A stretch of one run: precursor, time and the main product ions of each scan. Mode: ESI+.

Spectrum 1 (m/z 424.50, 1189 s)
m/z	相対強度
133.094	3474
185.122	3247
221.154	5215
271.155	9507
291.227	3699
371.298	3379
373.285	3333
375.298	3760
383.306	3562
385.308	4800
387.329	6606
389.338	9790
391.284	5273
393.304	3362
397.296	9702
398.305	3511
399.294	3452
401.308	7192
402.313	3083
403.242	3726
403.321	10000
405.337	7402
406.277	7397
407.281	3801
407.346	3230
409.308	3997
411.237	3242
411.325	4265
413.269	4221
413.340	8228
414.338	6450
415.322	3513
417.328	3003
419.275	3340
419.321	5205
421.325	4512

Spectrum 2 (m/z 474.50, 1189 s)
m/z	相対強度
223.167	3130
279.232	2350
313.218	1858
315.181	3721
341.015	4509
349.238	2717
385.309	2146
391.340	2935
403.324	2524
409.312	2347
411.323	2164
413.337	2957
421.338	2085
427.319	4543
429.088	2103
429.335	4453
431.350	3391
432.357	1917
433.331	1962
441.320	6855
442.324	2046
445.116	4749
445.332	7388
447.344	6343
448.352	1904
449.359	3506
451.352	2366
458.346	4993
459.329	3679
460.329	1844
461.323	4175
463.340	10000
464.346	2766
465.354	7847
466.356	2722
467.356	3318

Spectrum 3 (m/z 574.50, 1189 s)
m/z	相対強度
104.105	1190
133.085	1105
184.072	1904
279.227	1781
307.264	1123
503.251	1620
519.401	1685
550.388	6084
550.629	4448
551.382	5518
551.629	2502
552.391	2108
553.326	1013
553.407	952
555.353	1469
556.441	1082
557.453	1179
558.395	1311
559.393	2474
559.461	2598
560.476	1119
561.322	1234
561.482	2410
562.326	7808
563.214	1387
563.329	4487
564.332	1554
565.237	1077
565.337	2365
566.353	944
567.328	10000
568.334	3643
569.327	2815
569.440	1078
571.343	3799
572.356	1606

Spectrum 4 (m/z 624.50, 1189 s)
m/z	相対強度
133.087	1564
177.112	1062
184.074	2795
221.086	1213
281.245	1071
307.263	2418
355.069	5439
356.072	1107
357.070	1279
601.400	1047
602.488	978
604.400	1735
605.406	2390
607.365	1212
607.455	1052
609.387	1556
609.464	1375
610.186	5679
610.461	1011
611.184	3728
611.355	10000
612.188	3079
612.358	4478
613.189	1637
613.346	3242
615.325	1039
615.436	4978
616.181	2028
616.450	1704
617.441	7544
618.451	2876
619.477	4026
620.490	2773
621.398	1479
622.406	900
622.453	1154

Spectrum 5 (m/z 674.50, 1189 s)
m/z	相対強度
157.122	1224
184.072	638
215.163	589
639.465	956
640.462	474
653.438	873
654.437	559
655.382	2208
656.384	497
656.493	10000
657.359	448
657.498	4460
658.498	1619
659.400	511
660.397	410
661.439	1642
663.439	677
664.447	514
666.470	907

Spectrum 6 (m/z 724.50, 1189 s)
m/z	相対強度
133.086	517
177.112	535
184.073	8560
185.074	883
307.259	475
309.280	463
547.331	465
562.322	505
682.454	520
701.416	1033
701.556	1412
702.419	489
702.560	865
703.486	666
703.578	10000
704.404	704
704.576	4983
705.477	512
705.582	1699
706.451	715
708.454	606
709.358	851
709.447	626
711.522	626
715.401	565
716.468	589
717.427	683
717.564	856
718.587	646
719.414	648
721.444	648
721.553	516
722.507	2825

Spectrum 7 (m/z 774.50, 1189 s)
m/z	相対強度
133.085	1793
184.074	10000
307.263	2771
751.571	2505
752.524	1896
753.496	7490
754.450	2998
755.486	3872
756.562	7515
757.563	4431
758.223	6182
758.591	2141
759.227	3962
759.502	3564
760.008	1981
760.216	2776
760.498	4443
760.576	2305
761.610	2537
763.437	2849
765.652	2151
766.303	1913
766.537	6689
767.539	4619
768.526	5679
769.494	2712

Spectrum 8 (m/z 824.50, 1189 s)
m/z	相対強度
177.113	2539
184.073	4302
307.265	6621
309.271	2424
801.507	3577
802.544	2983
802.606	3115
803.523	5649
804.026	5542
804.528	4036
805.510	4949
806.557	7852
807.574	7275
808.462	2659
808.588	5210
810.569	6235
811.512	7065
812.535	2440
814.502	5225
815.002	2534
815.507	5557
815.704	2664
816.499	3250
817.030	3486
817.547	3015
818.495	4883
818.580	3953
819.542	2903
820.604	10000
821.595	6304

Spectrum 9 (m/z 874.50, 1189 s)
m/z	相対強度
133.087	1869
307.264	2974
578.521	2130
579.541	2325
603.533	2172
638.539	1936
660.445	1877
851.597	2578
851.752	2012
853.576	3035
855.561	6206
856.563	2258
857.510	2024
857.605	2822
858.517	4287
861.072	3274
861.555	4077
862.547	3052
863.565	3376
864.619	5225
865.639	3518
866.490	2727
867.542	3176
868.503	3745
868.593	3193
868.986	2710
869.576	9429
870.077	10000
870.562	2971
870.621	2500
871.058	3628
871.532	2625
872.042	2942

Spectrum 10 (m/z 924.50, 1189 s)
m/z	相対強度
307.269	4438
546.360	4907
547.223	3911
567.321	5488
627.557	5620
660.432	3604
690.383	5161
698.388	4419
742.380	3418
754.341	3669
901.539	6743
902.538	4412
903.038	3779
904.544	5029
905.082	5928
905.577	5483
906.660	3586
907.224	4197
907.692	7197
908.280	6299
909.550	7158
910.523	4636
912.497	8276
912.621	4436
913.504	7026
913.587	6372
914.097	7866
914.613	7007
916.475	4033
916.641	6143
918.937	3833
919.589	3835
921.480	6162
922.657	10000

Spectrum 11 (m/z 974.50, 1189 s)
m/z	相対強度
562.325	9941
563.207	8501
604.476	4707
914.175	5239
952.683	6470
953.504	8589
953.674	5366
954.090	5352
954.685	9697
954.961	5669
955.661	5356
956.158	5356
956.485	5649
957.023	8906
957.561	8652
957.652	10000
958.140	6465
958.562	4829
959.418	5405
960.130	5410
961.490	7822
967.618	6240
967.702	7021
968.117	4341
969.066	9170
970.526	5146
971.641	8408

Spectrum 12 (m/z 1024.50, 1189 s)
m/z	相対強度
524.371	3110
525.240	2756
546.347	4395
547.364	4204
562.321	2866
563.212	3569
565.219	2864
1000.638	3582
1001.665	4751
1002.029	3792
1002.610	3792
1002.667	2869
1003.572	6650
1004.873	3796
1005.613	3323
1006.427	4749
1007.537	3328
1008.824	4082
1010.526	5234
1010.659	3586
1011.646	10000
1013.437	7441
1013.610	3115
1014.458	6455
1014.948	3606
1015.512	2642
1017.460	4775
1017.636	7949
1018.370	3823
1018.622	7178
1019.686	5527
1020.575	2888
1021.565	3623
1021.635	3828
1022.561	5303

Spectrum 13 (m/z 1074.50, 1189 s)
m/z	相対強度
298.346	4128
546.358	5347
562.332	3779
563.208	4250
569.260	3296
572.358	3560
1050.654	5117
1053.638	10000
1054.660	3862
1054.823	4487
1055.632	4519
1055.732	7432
1056.657	6133
1057.603	5776
1058.724	7798
1059.698	3879
1060.615	8701
1061.335	7070
1061.647	6807
1062.620	8428
1062.711	5791
1062.941	5791
1064.613	6768
1066.660	3867
1067.947	5806
1068.769	3872
1069.360	6455
1072.759	4524

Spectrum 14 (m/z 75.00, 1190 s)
m/z	相対強度
53.003	905
53.039	754
56.050	496
59.050	10000
60.047	1157
61.033	837
68.049	619
69.045	2225
72.080	564
73.065	561

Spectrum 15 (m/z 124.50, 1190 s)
m/z	相対強度
51.024	605
55.055	1166
57.070	789
58.065	5610
59.050	5107
59.072	1978
60.047	1028
62.928	765
65.039	4006
66.044	655
67.053	822
69.069	836
71.050	640
72.080	1617
73.066	2776
77.040	2186
79.057	1934
81.070	685
91.056	1537
92.051	766
93.035	931
93.053	969
100.075	643
107.065	746
108.082	668
109.011	1724
114.092	992
115.054	565
116.076	705
118.087	10000
119.036	629
119.088	880
120.085	619
121.029	2395
121.065	752
122.097	1375

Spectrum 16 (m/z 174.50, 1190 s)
m/z	相対強度
55.055	1066
57.071	1465
59.049	1267
65.039	1039
73.065	1320
77.038	1104
89.058	742
93.063	1104
96.951	769
102.093	1234
107.048	1256
116.065	771
117.062	889
120.078	744
121.029	1655
131.076	776
132.079	862
133.068	1364
135.046	1832
135.102	2161
142.997	812
149.024	4421
150.028	1098
151.034	880
151.103	873
152.147	1018
158.094	1693
158.155	10000
159.159	1316
161.108	1179
162.111	1733
163.088	912
167.080	1013
170.097	2340
171.150	889
172.165	934

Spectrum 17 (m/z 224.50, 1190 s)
m/z	相対強度
55.053	947
59.048	1176
69.070	1039
77.036	1276
91.053	1192
93.069	1110
107.085	978
109.101	906
119.083	1225
121.027	928
133.099	973
135.117	1186
140.999	1002
145.100	1786
149.023	10000
150.027	908
158.029	1155
159.065	2018
161.062	906
161.132	941
163.149	1237
169.087	1256
173.084	1272
177.052	1086
177.127	1394
201.126	971
205.156	8184
206.156	915
207.036	1278
207.166	1174
208.121	1022
217.107	2368
219.172	2455
220.181	2842
221.156	984
222.112	1559

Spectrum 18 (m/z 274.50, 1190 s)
m/z	相対強度
57.069	415
74.095	467
149.022	10000
150.026	1632
205.085	560
256.298	453

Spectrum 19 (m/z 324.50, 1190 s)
m/z	相対強度
95.084	2317
112.893	3320
114.892	2568
133.098	2070
137.132	1902
147.078	6509
183.100	1967
186.218	1865
197.924	1984
199.170	1865
227.186	1730
231.208	1813
251.185	1744
263.237	2495
277.205	1836
279.236	2559
281.247	6851
282.245	2081
283.262	2008
295.221	2476
299.254	2435
300.350	10000
301.142	6362
301.208	1849
302.144	2372
303.144	3218
304.300	8247
307.234	2458
309.215	1726
310.313	2106
312.325	2712
314.342	1895
317.114	6851
317.211	2358
318.118	2206
321.245	7119

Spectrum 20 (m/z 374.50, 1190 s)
m/z	相対強度
112.895	2605
129.056	2410
133.092	3354
149.022	10000
163.075	5498
227.129	7935
299.169	2612
305.249	4189
307.264	2532
319.267	3464
321.264	2593
329.246	2922
331.265	9629
332.268	3306
333.274	3237
335.261	2944
341.095	2729
341.289	2656
343.261	3408
347.257	3865
349.266	4551
353.264	3030
355.071	6152
355.269	4458
358.369	9805
360.367	3235
361.289	2996
363.319	2944
365.206	2512
365.272	2515
366.273	3142
367.281	3586
368.314	4983
369.319	2333
370.299	5942
371.300	5107

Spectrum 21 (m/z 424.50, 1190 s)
m/z	相対強度
133.090	3293
221.153	3970
259.207	2211
271.156	10000
279.231	2217
329.250	2544
345.279	2791
347.310	3127
355.262	3208
357.275	2744
369.316	3130
381.300	2196
383.292	3135
385.298	3225
387.326	7485
388.325	2277
389.339	8696
391.289	4001
397.297	8325
398.299	2500
399.301	2499
401.289	2510
401.336	3562
403.320	7969
404.335	2466
405.339	5142
406.269	6689
407.280	2930
407.343	2070
409.294	2839
411.326	2593
413.337	6582
414.345	5151
417.322	2661
419.308	5913
421.327	4363

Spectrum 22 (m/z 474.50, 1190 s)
m/z	相対強度
133.087	2155
223.166	2646
279.232	1888
315.179	4329
341.015	2925
349.235	2283
387.328	1809
391.335	2925
401.329	2482
403.315	2800
411.324	1929
413.336	3823
417.332	1758
427.317	3718
429.085	2137
429.339	3130
431.350	4392
433.329	3123
437.339	1758
441.319	7427
442.321	2108
445.118	2798
445.329	7817
446.338	2144
447.345	5928
449.361	3157
451.343	2012
452.366	1974
458.346	5063
459.308	2866
461.320	4304
463.338	10000
464.343	3276
465.353	7349
466.360	1903
467.359	4224

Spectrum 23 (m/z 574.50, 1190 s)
m/z	相対強度
104.106	1194
133.083	989
184.071	2280
279.225	1752
307.260	1447
501.388	1072
503.251	1229
519.401	1666
550.383	6841
550.623	3367
551.389	4629
551.630	1969
552.397	1915
553.390	1127
555.354	1356
557.365	1099
557.451	955
559.287	972
559.381	1202
559.465	3301
560.388	1102
560.482	1132
561.320	1103
561.398	1144
561.480	2346
562.326	7529
563.210	2272
563.331	4285
564.331	1333
565.343	1401
567.326	10000
568.332	4734
569.320	2869
569.421	1209
571.337	3115
572.354	2169

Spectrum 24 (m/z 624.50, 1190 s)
m/z	相対強度
133.086	1245
184.074	2690
307.262	2178
355.069	4290
356.073	1519
357.069	1337
601.397	1799
601.488	940
602.405	1273
603.423	2285
604.417	967
605.386	2290
606.440	1495
607.229	966
607.364	1564
609.445	3289
610.183	8218
611.176	3042
611.358	10000
612.188	3303
612.357	3215
613.196	1727
613.361	2705
614.393	1509
615.445	5669
616.182	1508
616.442	1865
617.177	930
617.370	1003
617.448	5698
618.443	3389
619.403	1338
619.486	5132
620.476	2935
621.479	1825

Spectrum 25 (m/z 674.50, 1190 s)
m/z	相対強度
157.123	1307
184.074	784
215.164	449
639.472	1106
653.436	710
654.441	622
655.383	1968
656.389	915
656.499	10000
657.375	473
657.504	4407
658.503	1541
659.397	453
659.500	480
660.443	421
661.445	1511
662.437	809
663.432	1071
664.444	696
665.433	695
666.463	1054
667.481	453

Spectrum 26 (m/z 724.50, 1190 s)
m/z	相対強度
133.085	458
184.073	8218
185.077	577
307.262	445
547.328	456
682.444	576
700.409	586
701.402	808
701.558	722
702.537	964
703.126	499
703.575	10000
704.408	448
704.581	4932
705.429	620
705.589	1433
706.476	448
706.560	724
707.437	726
708.473	553
709.232	467
709.447	967
710.445	639
711.424	433
711.514	726
713.446	486
715.474	660
716.460	574
717.599	434
719.347	449
721.440	436
722.509	2258
724.500	454

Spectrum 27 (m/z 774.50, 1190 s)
m/z	相対強度
133.083	1962
184.072	9194
307.262	2496
538.490	1903
750.983	2181
751.495	2190
751.544	1705
752.507	2395
753.477	10000
754.506	2399
755.531	2742
756.552	6807
757.350	2678
757.543	3647
758.221	4253
759.228	1989
759.489	3228
759.558	1863
760.000	3237
760.204	1653
760.571	3513
760.995	1724
761.554	3152
764.483	2264
766.530	5400
767.466	2766
767.539	3530
768.525	5327
769.479	2698
769.563	1729
770.488	2844
771.401	1724

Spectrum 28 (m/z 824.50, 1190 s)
m/z	相対強度
133.085	3105
184.072	4255
307.261	4341
551.500	2549
577.518	3330
584.517	2705
795.528	3057
802.604	2788
803.522	10000
804.031	3940
804.539	5488
805.066	3066
805.444	2302
805.592	2302
806.574	7983
807.563	4717
808.558	4226
809.521	4827
810.574	3669
811.542	6948
812.417	2495
812.517	3093
813.411	2881
815.501	2317
815.653	2327
816.488	4539
816.588	2510
817.523	5322
818.499	5146
818.547	2712
819.521	2233
820.508	2717
820.589	8457
821.608	5059
822.747	2720

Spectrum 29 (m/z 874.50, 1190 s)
m/z	相対強度
307.261	5103
602.483	4741
603.535	4878
676.394	3020
678.413	2510
680.410	2520
682.433	2646
852.978	4377
854.573	4929
855.538	4819
856.581	3411
857.559	6221
858.539	7925
858.986	3120
859.459	2537
859.563	3115
860.532	2705
861.553	3975
862.500	2551
863.502	3418
864.640	3420
865.450	3850
865.630	3396
868.481	5981
869.489	3000
869.572	6558
870.070	10000
870.571	8574

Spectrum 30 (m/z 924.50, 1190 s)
m/z	相対強度
470.572	3726
562.323	5449
627.528	7554
628.542	3799
676.414	5435
900.552	3857
901.560	3879
902.039	3870
902.424	3672
902.543	5176
903.053	7554
903.524	3652
904.548	6045
904.635	3667
906.663	6724
907.686	4753
908.273	4534
909.548	5210
910.640	5215
911.587	3879
911.704	4563
913.522	5200
913.597	10000
914.091	5190
914.586	9121
916.600	4988
917.578	4126
919.436	3896
920.398	3464
921.998	3918
922.662	8315

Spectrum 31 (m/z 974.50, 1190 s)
m/z	相対強度
503.275	4148
563.213	3772
676.405	2759
691.202	3108
694.375	3665
844.222	3064
910.221	3171
952.113	5518
952.666	10000
952.716	2839
953.673	4690
954.637	5088
955.105	2842
955.465	4873
955.592	4497
956.552	5708
956.673	4282
957.529	3481
957.610	8418
958.130	6558
958.521	5107
961.622	3269
962.588	6162
963.476	3262
963.597	3682
964.471	3672
964.635	3911
965.508	4929
967.589	4126
967.686	5562
968.587	4736
970.152	4722
970.530	2866
971.621	3706

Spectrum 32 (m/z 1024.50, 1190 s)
m/z	相対強度
503.267	3667
546.344	3623
562.321	9644
563.208	4263
563.267	3281
637.189	3669
657.256	3726
1000.587	10000
1000.674	4600
1001.048	4387
1001.209	5112
1001.559	5151
1002.371	3579
1002.570	3579
1003.559	4094
1004.689	4607
1006.550	4099
1006.868	7173
1008.594	5669
1008.727	3879
1009.616	3591
1010.193	4619
1012.658	3875
1013.450	4666
1013.636	4641
1014.456	3601
1014.519	6460
1016.536	3604
1016.612	5161
1017.624	9863
1018.654	3628
1019.576	5171
1021.622	3613

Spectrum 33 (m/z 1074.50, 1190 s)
m/z	相対強度
298.341	5137
563.207	4961
563.323	4670
588.343	5601
926.192	5322
1051.388	3545
1052.666	4966
1053.481	5674
1053.787	3547
1053.931	7495
1054.804	8228
1055.123	5679
1055.542	4260
1055.751	3560
1056.659	9253
1060.345	3560
1060.777	3560
1061.625	4309
1062.337	4275
1062.655	5703
1062.727	4294
1063.570	6797
1065.627	7554
1066.512	6426
1066.747	5400
1067.644	10000
1068.702	3940
1068.808	9727
1069.513	3958
1069.747	3574
1070.320	3577

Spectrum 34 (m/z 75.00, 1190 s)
m/z	相対強度
53.003	1432
53.040	966
55.054	475
59.050	10000
60.048	1246
60.081	870
61.030	1254
69.044	1735
70.065	638

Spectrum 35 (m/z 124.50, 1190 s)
m/z	相対強度
51.023	709
55.056	669
56.049	508
57.066	654
58.066	3442
59.049	6138
59.073	2299
65.038	3589
69.033	595
70.066	604
72.081	1425
73.065	3518
77.037	1824
79.055	1525
81.071	970
83.081	1025
89.062	511
91.056	560
92.057	602
100.077	631
103.056	638
106.067	1113
107.067	1259
107.088	603
108.081	1128
109.013	845
109.073	1404
114.093	1543
115.053	1543
118.087	10000
119.066	952
119.090	593
120.082	1536
121.029	3828
121.096	641
122.096	1896

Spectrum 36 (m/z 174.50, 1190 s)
m/z	相対強度
55.054	851
57.068	739
59.048	859
69.069	858
73.064	741
81.068	907
89.059	920
93.064	835
102.090	846
105.029	716
105.069	1003
107.048	897
121.031	983
130.067	1203
131.079	1399
133.064	838
135.042	2402
135.095	1104
149.022	5225
150.027	820
151.033	1029
151.112	820
153.133	758
155.145	759
156.088	765
157.078	917
158.095	2576
158.155	10000
159.154	1111
162.119	1672
163.039	1783
163.115	961
164.141	966
165.068	751
171.152	1497
172.163	873

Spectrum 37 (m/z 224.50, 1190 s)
m/z	相対強度
55.054	834
69.069	816
73.063	1215
91.052	1216
93.066	1603
105.069	861
117.071	806
121.027	1648
129.067	955
145.097	1353
147.114	1028
149.022	10000
155.071	988
158.027	970
159.063	2622
161.131	1127
163.146	988
165.058	1140
169.114	815
173.081	856
177.054	1740
177.127	842
189.068	1086
193.156	970
203.061	1098
203.140	1705
205.158	6777
206.161	1511
207.169	978
211.119	878
215.164	852
217.106	1652
217.198	861
219.172	1353
220.181	3335
221.190	830

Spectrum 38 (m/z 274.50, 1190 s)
m/z	相対強度
57.069	422
74.095	546
149.022	10000
150.025	1459
205.085	626
256.299	452

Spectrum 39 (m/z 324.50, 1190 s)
m/z	相対強度
81.069	1865
91.052	2056
98.984	1594
109.097	1677
112.893	3010
119.084	1659
133.093	1748
137.093	1921
143.088	1572
147.079	6050
165.096	1626
169.082	1703
183.098	3076
186.223	2134
199.164	2625
212.236	1847
257.182	2013
263.234	1779
271.186	1664
281.246	9214
282.248	1766
285.218	2341
295.241	1736
297.238	2173
299.255	2554
300.351	10000
301.137	4048
304.300	7368
305.301	2286
310.310	4458
311.270	3416
312.336	2012
317.113	6802
317.201	1639
318.112	1794
321.241	2803

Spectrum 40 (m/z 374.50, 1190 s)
m/z	相対強度
133.095	2532
147.077	2859
149.023	10000
163.075	3892
165.090	2090
175.145	2416
227.128	9048
259.170	2405
295.226	2228
305.254	2661
319.268	3911
330.249	2532
331.265	7568
333.279	5029
337.269	3950
343.258	3318
347.259	2347
349.275	5884
350.300	5400
351.261	2234
351.303	2111
354.287	3057
355.076	3745
355.268	5620
358.368	7373
359.374	2078
361.336	2333
363.274	2460
365.145	2537
365.270	5732
367.145	2773
367.281	2544
368.312	4592
370.299	3582
371.108	2169
371.301	7427

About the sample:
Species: Homo sapiens
Mass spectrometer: TripleTOF 5600+
Study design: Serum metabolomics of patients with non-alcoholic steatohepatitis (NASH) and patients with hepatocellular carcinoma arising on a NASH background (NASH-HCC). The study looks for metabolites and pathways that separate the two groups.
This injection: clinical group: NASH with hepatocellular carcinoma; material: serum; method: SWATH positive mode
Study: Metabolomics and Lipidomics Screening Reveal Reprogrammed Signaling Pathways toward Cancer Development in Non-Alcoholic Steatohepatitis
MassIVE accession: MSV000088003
